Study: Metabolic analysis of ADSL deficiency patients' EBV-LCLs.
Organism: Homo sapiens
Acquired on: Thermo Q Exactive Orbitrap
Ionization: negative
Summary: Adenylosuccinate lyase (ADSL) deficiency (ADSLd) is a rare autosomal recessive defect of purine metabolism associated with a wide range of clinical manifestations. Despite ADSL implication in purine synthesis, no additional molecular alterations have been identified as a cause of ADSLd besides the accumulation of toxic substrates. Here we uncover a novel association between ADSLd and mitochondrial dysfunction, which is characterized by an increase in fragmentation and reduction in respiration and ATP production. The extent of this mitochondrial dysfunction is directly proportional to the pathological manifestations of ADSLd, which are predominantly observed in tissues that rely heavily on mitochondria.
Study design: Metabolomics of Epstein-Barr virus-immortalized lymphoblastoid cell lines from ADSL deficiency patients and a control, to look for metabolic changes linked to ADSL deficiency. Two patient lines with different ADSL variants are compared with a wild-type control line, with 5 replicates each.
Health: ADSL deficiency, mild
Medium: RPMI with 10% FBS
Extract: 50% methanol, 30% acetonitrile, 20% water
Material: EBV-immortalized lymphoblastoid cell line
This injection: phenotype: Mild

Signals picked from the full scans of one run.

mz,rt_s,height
104.035,265,1.7e5
114.902,265,8.6e4
130.095,265,7.3e4
202.109,265,6.7e4
146.064,265,6.0e4
219.161,265,5.1e4
165.077,267,1.5e5
160.098,267,7.6e4
230.028,267,5.8e4
204.088,267,5.8e4
371.066,267,5.6e4
160.062,268,8.8e4
99.009,268,8.6e4
219.143,268,6.8e4
149.045,268,6.3e4
273.992,268,6.2e4
348.092,268,5.6e4
146.065,268,5.1e4
264.109,268,4.8e4
156.955,268,4.2e4
189.041,269,2.6e5
167.035,269,1.2e5
147.043,269,7.1e4
146.029,269,6.1e4
94.978,269,5.7e4
315.082,269,5.1e4
158.119,269,5.0e4
146.054,269,4.9e4
172.062,269,4.8e4
177.041,269,4.8e4
125.900,270,2.7e5
119.035,270,1.3e5
184.098,270,4.7e4
321.011,270,4.2e4
94.993,272,6.6e4
283.069,272,4.3e4
241.145,272,4.2e4
182.811,272,4.1e4
124.992,273,3.1e5
210.114,273,4.6e4
